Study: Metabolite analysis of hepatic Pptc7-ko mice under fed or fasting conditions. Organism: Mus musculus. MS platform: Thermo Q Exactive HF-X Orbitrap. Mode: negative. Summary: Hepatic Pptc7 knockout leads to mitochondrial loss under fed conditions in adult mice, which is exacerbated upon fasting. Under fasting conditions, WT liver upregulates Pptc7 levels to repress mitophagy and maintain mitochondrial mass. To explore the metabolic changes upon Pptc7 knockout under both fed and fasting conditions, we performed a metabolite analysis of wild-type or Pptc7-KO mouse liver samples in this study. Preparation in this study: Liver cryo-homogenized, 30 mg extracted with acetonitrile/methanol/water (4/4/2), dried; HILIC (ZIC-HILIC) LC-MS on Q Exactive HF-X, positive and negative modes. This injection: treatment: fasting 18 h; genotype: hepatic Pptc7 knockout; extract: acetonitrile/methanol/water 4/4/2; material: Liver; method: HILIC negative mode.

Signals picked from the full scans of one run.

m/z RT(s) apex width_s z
428.3016 469 1.0e6 3 1
612.3878 469 6.8e5 4 -
247.1700 469 6.8e5 3 -
478.2936 470 2.1e6 3 1
373.0598 470 6.6e5 8 -
99.9247 470 6.1e5 6 -
626.3461 470 5.8e5 7 -
430.3170 470 8.8e5 3 -
329.0164 470 6.0e5 10 -
476.2779 471 1.2e6 3 -
146.8497 471 1.1e6 2 -
141.1233 471 9.9e5 3 -
248.9729 472 1.8e6 58 -
171.0143 472 1.3e6 11 -
135.9700 472 1.9e6 23 -
141.0463 472 6.8e5 13 -
582.3776 473 4.4e6 4 1
761.5815 473 4.0e6 3 1
97.0032 473 2.1e6 5 -
580.3622 473 1.4e6 5 1
508.3406 473 1.3e6 4 1
687.5437 473 9.7e5 3 1
578.3461 473 3.0e6 5 1
220.0318 473 2.4e6 5 1
619.2888 473 2.0e6 3 1
134.0462 473 1.0e6 9 -
221.1541 473 6.9e5 3 -
140.9846 473 6.6e5 3 -
114.0298 474 3.1e6 5 1
239.0393 474 1.6e6 5 1
85.0032 474 1.6e6 3 -
89.0396 474 6.9e5 3 -
199.1697 474 5.4e6 3 1
89.0787 474 5.9e5 12 -
480.3092 475 5.1e6 5 1
197.1540 475 2.1e6 3 1
636.3493 475 7.3e5 3 1
223.0195 476 4.5e6 9 1
143.9904 476 2.6e6 9 -
299.0058 476 1.7e6 9 1
88.9690 476 1.6e6 6 -
89.0770 476 1.0e6 4 -
146.8497 476 7.5e5 3 -
170.9960 477 2.2e6 4 -
123.9010 477 1.7e6 8 -
140.9077 477 1.6e6 5 -
305.0228 477 1.2e6 8 -
283.0282 477 1.1e6 8 1
626.3460 477 1.1e6 3 1
141.1229 477 9.8e5 4 -
602.3461 477 1.6e6 3 1
286.9116 477 1.5e6 2 -
313.9307 477 1.4e6 4 -
130.9911 477 1.0e6 5 -
288.9085 477 7.0e5 2 -
235.9532 478 4.0e6 4 -
144.8654 478 2.2e6 2 -
217.8776 478 2.1e6 2 -
187.8602 478 1.2e6 3 -
146.8625 478 1.2e6 2 -
227.1284 478 9.4e5 5 1
170.8324 478 9.1e5 3 -
225.9260 478 7.6e5 3 -
141.1264 478 6.4e5 10 -
126.9040 478 5.8e5 32 -
167.8333 478 5.2e6 4 1
259.8159 478 4.5e6 2 -
189.8609 478 4.1e6 3 -
243.8989 478 3.5e6 2 -
191.8574 478 3.4e6 2 -
216.8799 478 2.3e6 2 -
193.8534 478 1.3e6 2 -
218.8760 478 1.1e6 2 -
245.8943 478 1.1e6 2 -
219.8448 478 9.7e5 7 -
98.9480 478 9.5e5 33 -
221.8419 478 8.5e5 2 -
256.8216 478 8.3e5 2 -
258.8185 478 7.9e5 2 -
253.8265 478 7.8e5 2 -
244.8965 478 5.8e5 2 -
199.8043 479 5.5e6 3 -
135.8937 479 2.7e6 2 -
201.8014 479 1.2e6 4 -
171.1381 479 1.2e6 3 -
172.8417 479 9.7e5 2 -
174.8387 479 9.7e5 2 -
213.9504 479 8.4e5 2 -
96.9687 479 7.4e5 4 -
168.8314 479 7.4e5 4 -
210.1491 479 7.1e5 3 -
186.9239 479 5.6e6 2 -
159.9045 479 5.4e6 3 -
164.8385 479 3.6e6 4 -
166.8349 479 1.7e6 4 -
175.0240 479 1.5e6 6 -
206.9740 479 1.5e6 3 -
229.9964 479 1.5e6 4 1
132.8992 479 1.4e6 3 -
240.0985 479 1.0e6 3 -
